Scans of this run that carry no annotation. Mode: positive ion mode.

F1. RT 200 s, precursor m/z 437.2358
{"peaks": [[86.0969, 785], [159.1185, 444], [368.8883, 574], [378.8707, 1169], [437.2358, 10000]]}

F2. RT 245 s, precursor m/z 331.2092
{"peaks": [[269.9196, 281], [329.1915, 1235], [331.2090, 10000]]}

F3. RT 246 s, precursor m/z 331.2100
{"peaks": [[261.4191, 311], [269.9267, 381], [329.1943, 1765], [331.2096, 10000]]}

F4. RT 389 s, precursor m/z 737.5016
{"peaks": [[737.3792, 370], [737.5025, 10000]]}

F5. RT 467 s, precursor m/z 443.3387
{"peaks": [[443.3389, 10000]]}

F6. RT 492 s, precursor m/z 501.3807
{"peaks": [[158.9679, 669], [501.3824, 10000]]}

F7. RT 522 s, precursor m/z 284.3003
{"peaks": [[88.0777, 1005], [102.0950, 456], [284.3001, 10000]]}

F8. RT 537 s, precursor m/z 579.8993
{"peaks": [[87.0464, 10000], [175.1390, 1487], [559.3767, 1969], [559.8811, 1621]]}

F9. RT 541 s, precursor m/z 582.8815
{"peaks": [[87.0453, 2949], [559.3702, 1286], [582.8773, 10000]]}

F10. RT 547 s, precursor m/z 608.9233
{"peaks": [[87.0458, 10000], [117.0951, 1515], [203.1329, 2003], [261.1797, 1621], [341.1972, 1305], [359.2140, 1146], [588.3978, 1633]]}

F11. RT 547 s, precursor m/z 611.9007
{"peaks": [[87.0465, 2025], [88.0506, 296], [203.1319, 589], [588.4065, 433], [588.8987, 320], [611.9023, 10000]]}

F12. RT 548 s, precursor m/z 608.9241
{"peaks": [[87.0461, 10000], [117.0931, 784], [175.1392, 702], [203.1315, 1382], [242.8492, 680], [341.1988, 776], [399.2466, 651], [515.3283, 584], [559.3738, 576], [588.3994, 1877], [588.9027, 1124], [591.3893, 768], [605.4233, 562]]}

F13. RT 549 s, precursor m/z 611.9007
{"peaks": [[81.0324, 331], [87.0456, 3003], [203.1341, 381], [261.1752, 311], [311.3015, 327], [341.1996, 511], [359.2114, 418], [475.2831, 336], [588.3898, 954], [588.8973, 614], [589.4024, 348], [611.9025, 10000]]}

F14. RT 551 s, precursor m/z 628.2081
{"peaks": [[167.0590, 1483], [223.0691, 6431], [225.0495, 2632], [281.0582, 1035], [285.0160, 4006], [286.0182, 1081], [299.0698, 5537], [300.0673, 2228], [355.0777, 10000], [356.0786, 3853], [357.0770, 2418], [359.0362, 2988], [371.1069, 2551], [373.0935, 919]]}

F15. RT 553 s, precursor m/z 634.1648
{"peaks": [[184.8926, 857], [223.0688, 1229], [225.0672, 1379], [226.9588, 1242], [287.0138, 1118], [300.0709, 974], [301.0674, 1517], [355.0736, 954], [356.0789, 1196], [357.0767, 2498], [358.0747, 1640], [359.0779, 1150], [631.4266, 1033], [634.1640, 10000]]}

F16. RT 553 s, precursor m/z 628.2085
{"peaks": [[167.0600, 1315], [223.0692, 5864], [224.0701, 1019], [225.0492, 2820], [285.0170, 3870], [286.0171, 908], [297.0875, 1097], [299.0688, 4771], [300.0696, 1761], [355.0786, 10000], [356.0775, 3013], [357.0773, 1794], [359.0372, 2183], [371.1076, 2460]]}

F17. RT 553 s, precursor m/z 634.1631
{"peaks": [[158.9677, 1109], [223.0670, 986], [225.0707, 1658], [226.9556, 1279], [287.0172, 1261], [299.0654, 1137], [300.0741, 1886], [301.0771, 1317], [302.0671, 976], [356.0794, 2398], [357.0792, 2588], [358.0747, 2493], [361.0352, 1469], [634.1636, 10000]]}

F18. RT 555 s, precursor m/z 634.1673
{"peaks": [[87.0464, 1565], [158.9700, 1106], [223.0668, 1481], [224.0733, 1228], [225.0649, 1555], [226.9579, 2090], [286.0130, 1021], [287.0153, 984], [299.0690, 1378], [301.0656, 984], [357.0725, 2764], [358.0790, 1799], [631.4135, 1115], [634.1640, 10000]]}

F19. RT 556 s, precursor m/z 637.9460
{"peaks": [[87.0462, 10000], [145.0866, 944], [158.9678, 923], [203.1340, 1985], [226.9608, 2039], [229.1503, 880], [390.8605, 1353], [417.2579, 880], [617.4168, 2274], [617.9177, 912], [635.1591, 2489], [636.1638, 1449]]}

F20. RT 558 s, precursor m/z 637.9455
{"peaks": [[87.0462, 10000], [117.0934, 582], [145.0905, 1543], [158.9663, 1288], [203.1311, 1844], [226.9560, 3140], [341.1937, 700], [399.2469, 752], [417.2573, 1046], [460.8151, 792], [617.4222, 1301], [617.9232, 1603], [635.1680, 2158], [636.1594, 798]]}

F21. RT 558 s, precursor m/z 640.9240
{"peaks": [[87.0456, 2480], [203.1337, 698], [341.2040, 383], [342.2086, 262], [390.8591, 269], [617.4151, 567], [617.9224, 668], [640.9260, 10000]]}

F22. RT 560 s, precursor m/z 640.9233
{"peaks": [[87.0461, 2660], [200.1250, 296], [203.1336, 654], [261.1754, 231], [359.2141, 269], [417.2551, 278], [418.2545, 254], [476.2968, 254], [617.4181, 840], [617.9258, 570], [618.4365, 313], [640.9273, 10000]]}

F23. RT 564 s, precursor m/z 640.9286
{"peaks": [[87.0459, 2387], [390.8711, 701], [460.8215, 945], [617.4236, 1035], [640.9254, 10000]]}

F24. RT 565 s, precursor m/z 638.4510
{"peaks": [[87.0467, 10000], [158.9676, 3445], [203.1320, 2090], [226.9566, 3777], [309.2825, 2137], [322.8728, 2137], [390.8668, 2423]]}

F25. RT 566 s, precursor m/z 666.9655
{"peaks": [[87.0464, 10000], [88.0466, 1125], [117.0925, 2615], [145.0864, 955], [175.1391, 1307], [200.1270, 955], [203.1322, 2976], [261.1794, 955], [319.2180, 1614], [341.2022, 1102], [399.2466, 1284], [417.2504, 1727], [646.4406, 2262], [646.9404, 1545]]}

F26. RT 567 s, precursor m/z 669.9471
{"peaks": [[87.0456, 2221], [115.0786, 274], [145.0892, 279], [158.9671, 231], [203.1331, 497], [261.1741, 251], [341.1978, 259], [359.2166, 323], [417.2522, 239], [475.3013, 405], [646.4461, 1000], [646.9449, 472], [667.4414, 246], [669.9496, 10000]]}

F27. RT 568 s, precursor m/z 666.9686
{"peaks": [[87.0465, 10000], [88.0490, 559], [117.0933, 1005], [145.0877, 643], [175.1373, 827], [200.1269, 604], [203.1330, 2625], [261.1783, 431], [359.2122, 475], [417.2490, 579], [457.2888, 401], [475.2993, 450], [646.4394, 1327], [646.9448, 1010]]}

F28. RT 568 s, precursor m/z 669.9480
{"peaks": [[87.0455, 2651], [145.0912, 235], [200.1268, 257], [203.1344, 586], [261.1794, 224], [341.2023, 301], [399.2442, 218], [417.2573, 242], [475.2953, 222], [533.3409, 213], [646.4426, 1065], [646.9409, 272], [649.4231, 176], [669.9473, 10000]]}

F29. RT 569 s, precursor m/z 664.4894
{"peaks": [[87.0459, 10000], [88.0481, 698], [99.0848, 546], [117.0936, 2184], [200.1248, 803], [203.1332, 2625], [226.9590, 730], [233.1782, 836], [261.1780, 1256], [417.2592, 592], [457.2843, 599], [533.3352, 651], [646.4437, 579], [646.9410, 579]]}

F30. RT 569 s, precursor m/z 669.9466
{"peaks": [[81.0329, 383], [87.0462, 2731], [90.9788, 158], [145.0903, 164], [200.1300, 176], [203.1322, 518], [341.1988, 251], [359.2126, 251], [475.2982, 240], [591.3851, 189], [646.4424, 805], [646.9453, 475], [647.4415, 174], [669.9479, 10000]]}

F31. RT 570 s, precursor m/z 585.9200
{"peaks": [[99.0829, 2435], [157.1286, 10000], [184.8875, 4006], [242.9312, 2435], [451.3802, 3174], [582.8836, 5898], [583.3853, 3557]]}

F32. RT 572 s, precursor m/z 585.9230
{"peaks": [[81.0335, 4272], [157.1275, 10000], [411.2829, 3503], [490.8271, 3589], [565.3969, 4658], [565.8957, 5386], [582.8813, 8677], [583.3865, 4358]]}

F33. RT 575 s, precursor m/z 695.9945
{"peaks": [[87.0468, 10000], [145.0892, 1442], [175.1369, 2042], [203.1388, 1501], [226.9565, 1682], [233.1823, 1201]]}

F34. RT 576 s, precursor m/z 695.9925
{"peaks": [[87.0457, 10000], [117.0940, 1490], [145.0900, 2581], [175.1417, 997], [200.1301, 1326], [203.1335, 3269], [216.9286, 1038], [226.9571, 1223], [229.1495, 1120], [261.1744, 3340], [341.1981, 1665], [475.2934, 1377], [649.4304, 1049], [675.9648, 2272]]}

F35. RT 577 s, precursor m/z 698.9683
{"peaks": [[87.0461, 2054], [117.0945, 415], [200.1257, 424], [203.1337, 910], [226.9597, 340], [261.1764, 500], [319.2264, 234], [399.2414, 181], [475.2919, 294], [533.3447, 234], [675.4727, 697], [698.9727, 10000]]}

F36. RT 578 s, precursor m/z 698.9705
{"peaks": [[87.0470, 3066], [88.0496, 212], [145.0896, 194], [200.1258, 245], [203.1340, 901], [226.9603, 199], [341.2056, 284], [399.2436, 341], [417.2587, 280], [533.3431, 235], [649.4315, 239], [675.4658, 733], [675.9716, 419], [698.9711, 10000]]}

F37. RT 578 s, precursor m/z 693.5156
{"peaks": [[87.0465, 10000], [117.0941, 1154], [145.0903, 1705], [175.1383, 619], [203.1333, 2440], [226.9568, 891], [233.1803, 794], [261.1794, 1135], [341.2008, 623], [359.2120, 594], [475.2973, 838], [649.4363, 955], [675.9794, 721], [691.4662, 979]]}

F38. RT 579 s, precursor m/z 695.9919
{"peaks": [[87.0468, 10000], [117.0923, 1390], [145.0898, 854], [157.1276, 637], [200.1285, 928], [203.1336, 3013], [216.9268, 486], [261.1764, 1095], [319.2184, 462], [359.2098, 753], [475.2999, 637], [649.4302, 804], [675.4641, 1437], [675.9682, 660]]}

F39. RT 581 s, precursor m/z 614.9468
{"peaks": [[87.0455, 2847], [99.0831, 2452], [115.0785, 1853], [157.1276, 8423], [215.1705, 1389], [226.9580, 1338], [362.8357, 1647], [522.7681, 1355], [524.7675, 1423], [594.4120, 2041], [594.9083, 1510], [611.4052, 5728], [611.9058, 10000], [612.4146, 4409]]}

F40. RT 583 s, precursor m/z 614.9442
{"peaks": [[87.0475, 4365], [157.1274, 6509], [158.9710, 2117], [233.1828, 2830], [594.4227, 4102], [594.9149, 2698], [611.4074, 9707], [611.9138, 10000], [612.4255, 4497]]}

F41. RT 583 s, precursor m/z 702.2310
{"peaks": [[223.0704, 3079], [226.9581, 1231], [285.0170, 2151], [299.0711, 3281], [355.0796, 5806], [356.0818, 2998], [357.0757, 1231], [359.0374, 2983], [371.1117, 1711], [429.1031, 1598], [698.4676, 3933], [698.9719, 10000], [699.4744, 5249], [699.9762, 1982]]}

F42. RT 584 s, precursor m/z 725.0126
{"peaks": [[81.0334, 1071], [87.0470, 10000], [117.0932, 1737], [145.0905, 1022], [203.1337, 3313], [233.1859, 936], [341.2070, 1823], [533.3497, 1478]]}

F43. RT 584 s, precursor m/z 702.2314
{"peaks": [[223.0696, 4104], [225.0494, 1826], [285.0177, 2478], [299.0698, 5122], [355.0798, 7622], [356.0803, 3618], [359.0407, 4211], [360.0384, 1791], [371.1108, 2307], [429.1002, 2063], [698.4689, 5933], [698.9715, 9604], [699.4741, 10000], [699.9743, 2715]]}

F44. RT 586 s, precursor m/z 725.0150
{"peaks": [[81.0347, 746], [87.0466, 10000], [99.0837, 772], [117.0949, 1719], [145.0897, 1221], [175.1388, 841], [200.1272, 2157], [203.1326, 1993], [229.1494, 947], [233.1844, 814], [261.1780, 1381], [341.1975, 767], [704.4902, 1608], [704.9783, 746]]}

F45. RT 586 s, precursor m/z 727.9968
{"peaks": [[87.0463, 2418], [200.1281, 413], [203.1352, 878], [261.1814, 291], [341.2021, 316], [359.2159, 308], [704.4944, 616], [704.9839, 439], [724.8350, 1047], [725.1661, 1047], [725.5107, 926], [725.8488, 992], [726.1876, 304], [727.9935, 10000]]}

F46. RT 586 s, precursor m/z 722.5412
{"peaks": [[87.0469, 10000], [117.0954, 2136], [145.0890, 1292], [175.1399, 620], [200.1294, 1260], [203.1349, 1917], [226.9554, 771], [233.1831, 625], [261.1787, 808], [319.2200, 840], [399.2483, 729], [417.2552, 882], [457.2872, 688], [704.4891, 604]]}

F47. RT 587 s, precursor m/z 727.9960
{"peaks": [[87.0471, 3398], [145.0918, 334], [200.1275, 380], [203.1335, 787], [359.2132, 316], [417.2615, 282], [704.4912, 440], [704.9940, 379], [724.8405, 430], [725.1696, 719], [725.5173, 663], [725.8452, 503], [726.1882, 303], [727.9955, 10000]]}

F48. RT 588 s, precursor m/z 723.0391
{"peaks": [[87.0468, 10000], [117.0956, 618], [145.0902, 1113], [175.1385, 700], [200.1258, 1053], [203.1349, 3005], [233.1810, 618], [261.1790, 1174], [319.2230, 526], [341.2043, 779], [359.2175, 731], [417.2615, 726], [704.4827, 579], [707.4605, 630]]}

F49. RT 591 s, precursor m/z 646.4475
{"peaks": [[99.0835, 500], [157.1283, 1578], [158.1295, 369], [158.9697, 488], [184.8946, 517], [215.1671, 402], [469.3361, 385], [623.4408, 697], [623.9486, 759], [646.4484, 10000]]}

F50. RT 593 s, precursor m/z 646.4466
{"peaks": [[87.0466, 257], [115.0795, 332], [157.1285, 1195], [158.9681, 444], [215.1704, 464], [295.1949, 260], [330.8899, 276], [623.4440, 770], [646.4461, 10000]]}

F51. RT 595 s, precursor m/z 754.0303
{"peaks": [[87.0465, 10000], [157.1285, 895], [175.1396, 1755], [200.1252, 2262], [203.1334, 4028], [229.1498, 978], [233.1813, 1096], [261.1804, 1626], [319.2240, 1401]]}

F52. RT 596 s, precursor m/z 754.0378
{"peaks": [[87.0469, 10000], [117.0939, 1498], [145.0926, 882], [175.1391, 691], [200.1278, 1671], [203.1342, 2878], [226.9568, 888], [233.1775, 807], [261.1752, 888], [319.2212, 714], [417.2634, 1155], [733.5211, 928], [734.0060, 923], [754.0320, 714]]}

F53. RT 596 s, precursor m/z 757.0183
{"peaks": [[81.0321, 207], [87.0466, 2716], [145.0928, 361], [200.1278, 440], [203.1341, 988], [261.1747, 457], [319.2239, 276], [341.2033, 302], [475.2948, 361], [533.3480, 304], [591.3869, 240], [733.5103, 345], [734.0157, 284], [757.0143, 10000]]}

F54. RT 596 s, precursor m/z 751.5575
{"peaks": [[81.0338, 556], [87.0469, 10000], [88.0494, 775], [115.0786, 605], [117.0935, 1685], [145.0912, 1069], [175.1359, 812], [203.1328, 2427], [226.9574, 643], [261.1798, 1417], [319.2247, 518], [475.2988, 534], [725.8429, 469], [748.5087, 654]]}

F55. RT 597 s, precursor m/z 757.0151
{"peaks": [[87.0466, 2829], [145.0907, 337], [200.1279, 384], [203.1349, 882], [226.9540, 238], [229.1479, 402], [261.1744, 449], [319.2212, 289], [417.2524, 269], [475.2989, 364], [733.5115, 565], [734.0037, 229], [754.5312, 255], [757.0145, 10000]]}

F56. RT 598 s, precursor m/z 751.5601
{"peaks": [[81.0330, 685], [87.0466, 10000], [117.0941, 1262], [145.0907, 1246], [175.1370, 814], [200.1259, 814], [203.1350, 2920], [226.9627, 489], [233.1839, 525], [261.1779, 1190], [475.2999, 709], [707.4879, 569], [733.5113, 577], [749.5195, 561]]}

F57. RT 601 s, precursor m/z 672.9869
{"peaks": [[87.0451, 2808], [99.0822, 2175], [117.0943, 2026], [157.1275, 6841], [206.1457, 2063], [669.4463, 9648], [669.8965, 1785], [669.9517, 10000], [670.4529, 5967], [670.9520, 3884]]}

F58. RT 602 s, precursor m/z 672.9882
{"peaks": [[99.0832, 4292], [115.0757, 1946], [117.0944, 2510], [157.1274, 10000], [215.1723, 2747], [233.1813, 2000], [352.8384, 1818], [429.3015, 1982], [652.4609, 3037], [652.9650, 1964], [669.4360, 5308], [669.9482, 9253], [670.4488, 6890], [670.9561, 2200]]}

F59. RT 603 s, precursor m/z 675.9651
{"peaks": [[87.0464, 791], [115.0780, 545], [157.1268, 2235], [177.1226, 323], [215.1734, 327], [371.2474, 296], [652.4553, 576], [652.9671, 638], [653.4598, 338], [675.9681, 10000]]}

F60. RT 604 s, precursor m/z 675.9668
{"peaks": [[87.0472, 763], [99.0803, 329], [157.1263, 1611], [200.9587, 368], [215.1728, 349], [226.9556, 430], [429.2965, 407], [652.4594, 817], [652.9675, 379], [653.4590, 302], [654.4366, 333], [675.9670, 10000]]}

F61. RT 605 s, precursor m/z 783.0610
{"peaks": [[87.0462, 10000], [101.0977, 713], [117.0934, 1426], [145.0895, 942], [175.1386, 858], [200.1269, 1367], [203.1333, 4431], [233.1846, 747], [261.1773, 1503], [341.2011, 1053], [417.2557, 704], [762.5457, 917], [765.5109, 908], [779.5363, 993]]}

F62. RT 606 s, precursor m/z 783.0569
{"peaks": [[87.0467, 10000], [99.0823, 736], [117.0945, 1927], [145.0897, 1906], [157.1270, 731], [175.1351, 1147], [200.1265, 1968], [203.1332, 4873], [229.1497, 1472], [233.1789, 1175], [258.1682, 641], [261.1781, 1558], [399.2425, 849], [779.5251, 787]]}

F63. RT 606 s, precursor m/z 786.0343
{"peaks": [[87.0464, 2380], [88.0491, 263], [145.0884, 261], [175.1381, 221], [200.1272, 449], [203.1342, 628], [229.1482, 330], [261.1776, 486], [457.2825, 183], [762.5347, 208], [763.0320, 276], [783.5582, 379], [783.8861, 264], [786.0348, 10000]]}

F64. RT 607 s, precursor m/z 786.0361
{"peaks": [[87.0460, 2108], [145.0900, 213], [200.1269, 453], [203.1341, 826], [261.1743, 442], [319.2233, 226], [341.2032, 285], [359.2129, 231], [475.2934, 221], [762.5281, 309], [763.0312, 211], [765.5196, 224], [783.8911, 289], [786.0341, 10000]]}

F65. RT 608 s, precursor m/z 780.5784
{"peaks": [[81.0338, 665], [87.0461, 10000], [115.0778, 528], [117.0938, 1782], [145.0897, 915], [175.1376, 1138], [200.1277, 1583], [203.1338, 2842], [204.1370, 594], [233.1812, 1036], [261.1756, 1517], [417.2552, 813], [475.3006, 844], [533.3486, 489]]}

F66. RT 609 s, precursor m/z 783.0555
{"peaks": [[87.0462, 10000], [117.0937, 1642], [145.0891, 1035], [157.1256, 658], [175.1376, 1121], [200.1281, 1249], [203.1342, 3015], [229.1474, 893], [261.1756, 1094], [319.2213, 714], [341.2001, 639], [417.2563, 936], [762.5313, 690], [763.0272, 666]]}

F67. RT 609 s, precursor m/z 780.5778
{"peaks": [[87.0464, 10000], [117.0943, 1263], [145.0885, 977], [175.1371, 927], [200.1263, 1068], [203.1326, 2510], [229.1493, 626], [233.1776, 675], [261.1779, 1808], [319.2178, 614], [356.0820, 721], [417.2577, 683], [591.3832, 664], [707.4683, 652]]}

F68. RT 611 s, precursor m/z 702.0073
{"peaks": [[99.0799, 1105], [157.1252, 5908], [158.9684, 2581], [226.9555, 8281], [233.1767, 958], [353.2281, 995], [371.2512, 1191], [603.4186, 946], [669.9420, 1118], [675.9692, 1241], [698.4666, 6533], [698.9692, 10000], [699.4711, 3833], [699.9717, 2002]]}

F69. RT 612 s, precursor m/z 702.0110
{"peaks": [[99.0829, 2837], [115.0800, 1814], [117.0956, 3206], [157.1271, 8647], [158.9686, 2196], [177.1237, 2292], [215.1709, 4011], [226.9576, 7925], [233.1797, 1855], [681.4775, 1910], [698.4678, 9634], [698.9696, 10000], [699.4700, 6699], [699.9705, 2496]]}

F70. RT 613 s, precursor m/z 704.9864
{"peaks": [[87.0457, 293], [99.0839, 572], [115.0807, 293], [117.0941, 333], [157.1271, 1844], [158.9697, 626], [226.9563, 826], [362.9320, 326], [429.2914, 449], [669.4431, 445], [681.4731, 279], [681.9833, 438], [703.0066, 301], [704.9872, 10000]]}

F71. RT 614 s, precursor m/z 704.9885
{"peaks": [[90.9798, 275], [99.0821, 523], [115.0788, 401], [157.1260, 1165], [158.9672, 596], [206.1468, 352], [215.1723, 245], [226.9574, 1493], [371.2481, 239], [429.2904, 367], [681.4858, 404], [681.9876, 906], [682.4816, 242], [704.9870, 10000]]}

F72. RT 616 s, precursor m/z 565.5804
{"peaks": [[90.9786, 1630], [158.9680, 2854], [226.9577, 4141], [281.3039, 2202], [282.2870, 9985], [283.2903, 2241], [299.3129, 2634], [300.3167, 877], [309.3368, 2087], [310.3192, 10000], [311.3226, 1937], [327.3477, 3533], [563.3860, 1254], [565.5820, 1022]]}

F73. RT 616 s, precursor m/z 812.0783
{"peaks": [[87.0467, 10000], [88.0497, 900], [117.0930, 1429], [145.0899, 744], [175.1373, 847], [200.1271, 1787], [203.1329, 4866], [233.1794, 1393], [261.1767, 1232], [319.2167, 739], [341.2077, 605], [417.2563, 856], [475.3052, 820], [812.0786, 1093]]}

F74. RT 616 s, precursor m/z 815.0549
{"peaks": [[81.0331, 241], [87.0461, 2093], [145.0896, 240], [200.1268, 851], [203.1333, 1032], [229.1507, 239], [258.1685, 278], [261.1761, 344], [319.2211, 349], [417.2552, 367], [649.4276, 191], [812.0775, 323], [812.5746, 428], [815.0574, 10000]]}

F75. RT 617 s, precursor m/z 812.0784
{"peaks": [[81.0340, 683], [87.0465, 10000], [117.0945, 1937], [145.0905, 1466], [175.1388, 881], [200.1259, 1327], [203.1337, 4729], [229.1496, 1014], [233.1795, 787], [258.1714, 611], [261.1770, 1298], [399.2436, 728], [417.2571, 683], [812.0809, 930]]}

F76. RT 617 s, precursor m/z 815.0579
{"peaks": [[87.0466, 2489], [117.0935, 180], [200.1270, 499], [203.1337, 592], [229.1463, 326], [261.1751, 190], [319.2214, 188], [341.2030, 219], [417.2557, 210], [707.4809, 186], [792.0516, 165], [812.0770, 283], [812.5784, 400], [815.0583, 10000]]}

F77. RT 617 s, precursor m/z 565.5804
{"peaks": [[90.9786, 1321], [158.9679, 2306], [226.9576, 4263], [281.3029, 2069], [282.2859, 10000], [283.2913, 2166], [299.3154, 3159], [309.3340, 1858], [310.3198, 9600], [311.3206, 1974], [327.3454, 2366], [328.3487, 1093], [563.3912, 1565], [565.5807, 1161]]}

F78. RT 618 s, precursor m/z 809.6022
{"peaks": [[87.0462, 10000], [88.0495, 767], [117.0937, 1326], [145.0899, 1199], [175.1379, 1014], [200.1279, 853], [203.1342, 4119], [229.1468, 983], [261.1747, 1434], [319.2209, 1000], [341.2032, 774], [417.2551, 750], [475.2993, 859], [765.5125, 746]]}

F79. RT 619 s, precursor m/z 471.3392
{"peaks": [[184.8936, 562], [469.3247, 624], [469.3983, 443], [471.3401, 10000]]}

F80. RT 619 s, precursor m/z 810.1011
{"peaks": [[87.0465, 10000], [99.0819, 982], [117.0931, 1009], [145.0888, 1567], [175.1388, 873], [200.1272, 1647], [203.1326, 4404], [229.1494, 820], [233.1805, 948], [261.1745, 1016], [319.2215, 733], [417.2563, 759], [457.2885, 744], [765.5205, 676]]}

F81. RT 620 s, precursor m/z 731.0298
{"peaks": [[99.0831, 714], [115.0769, 969], [117.0944, 862], [157.1269, 3474], [158.9672, 1116], [177.1220, 690], [215.1712, 870], [226.9570, 2111], [727.4886, 6895], [727.9860, 10000], [728.4883, 3357], [728.8396, 723], [728.9811, 1281], [729.4918, 1133]]}

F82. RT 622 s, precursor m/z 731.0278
{"peaks": [[87.0447, 3079], [99.0824, 1812], [115.0794, 1870], [157.1268, 8662], [158.9670, 1753], [177.1237, 1472], [215.1686, 1414], [226.9587, 3035], [429.2853, 1370], [727.4865, 9810], [727.9885, 10000], [728.4913, 7070], [728.9899, 2769], [729.5123, 2106]]}

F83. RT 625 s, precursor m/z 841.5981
{"peaks": [[87.0462, 10000], [117.0923, 1049], [118.0968, 820], [145.0829, 814], [200.1267, 3064], [203.1329, 4512], [226.9560, 1267], [233.1790, 923], [255.1647, 881], [258.1743, 1007], [261.1768, 1864], [417.2590, 1128], [765.5081, 778], [841.5867, 1786]]}

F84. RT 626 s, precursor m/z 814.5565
{"peaks": [[87.0457, 2964], [88.0492, 478], [145.0896, 636], [200.1261, 790], [203.1319, 594], [226.9600, 564], [233.1774, 388], [319.2226, 435], [341.2062, 440], [417.2523, 380], [533.3372, 333], [812.0904, 495], [812.5862, 730], [814.5527, 10000]]}

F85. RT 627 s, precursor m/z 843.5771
{"peaks": [[81.0333, 262], [87.0460, 2554], [117.0933, 235], [145.0899, 211], [200.1273, 542], [203.1322, 870], [229.1487, 304], [258.1696, 197], [261.1742, 486], [341.2028, 152], [475.2948, 192], [841.1013, 513], [841.5951, 550], [843.5759, 10000]]}

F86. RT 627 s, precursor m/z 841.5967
{"peaks": [[87.0465, 10000], [99.0832, 953], [117.0929, 1092], [145.0901, 1675], [157.1267, 750], [175.1378, 1310], [200.1273, 2251], [203.1330, 4529], [226.9570, 1167], [261.1749, 1588], [319.2176, 766], [341.2019, 746], [417.2585, 937], [475.2957, 699]]}

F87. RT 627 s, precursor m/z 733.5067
{"peaks": [[87.0464, 761], [99.0825, 637], [115.0769, 881], [117.0940, 648], [157.1261, 2295], [158.9683, 966], [177.1259, 585], [206.1465, 960], [226.9580, 2649], [698.4548, 642], [698.9536, 517], [733.5085, 10000]]}

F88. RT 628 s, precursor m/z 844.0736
{"peaks": [[81.0333, 356], [87.0459, 2342], [88.0511, 201], [145.0898, 344], [200.1255, 589], [203.1341, 904], [226.9577, 205], [229.1481, 236], [261.1757, 339], [417.2544, 261], [820.5701, 244], [841.1003, 289], [841.5947, 463], [844.0762, 10000]]}

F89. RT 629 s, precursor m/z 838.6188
{"peaks": [[87.0455, 10000], [99.0830, 1181], [117.0924, 1479], [145.0897, 1819], [175.1366, 1858], [200.1267, 1898], [203.1320, 5483], [226.9552, 1858], [229.1502, 1639], [233.1811, 1006], [261.1732, 1833], [319.2189, 1071], [417.2553, 1016], [475.2939, 962]]}

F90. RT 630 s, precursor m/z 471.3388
{"peaks": [[184.8974, 534], [200.9606, 584], [471.3405, 10000]]}

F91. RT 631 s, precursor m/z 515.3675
{"peaks": [[90.9790, 991], [107.9687, 692], [158.9680, 1996], [226.9581, 732], [469.3155, 632], [513.3657, 506], [515.3658, 10000]]}

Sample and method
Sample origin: Mus musculus
MS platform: maXis
Preparation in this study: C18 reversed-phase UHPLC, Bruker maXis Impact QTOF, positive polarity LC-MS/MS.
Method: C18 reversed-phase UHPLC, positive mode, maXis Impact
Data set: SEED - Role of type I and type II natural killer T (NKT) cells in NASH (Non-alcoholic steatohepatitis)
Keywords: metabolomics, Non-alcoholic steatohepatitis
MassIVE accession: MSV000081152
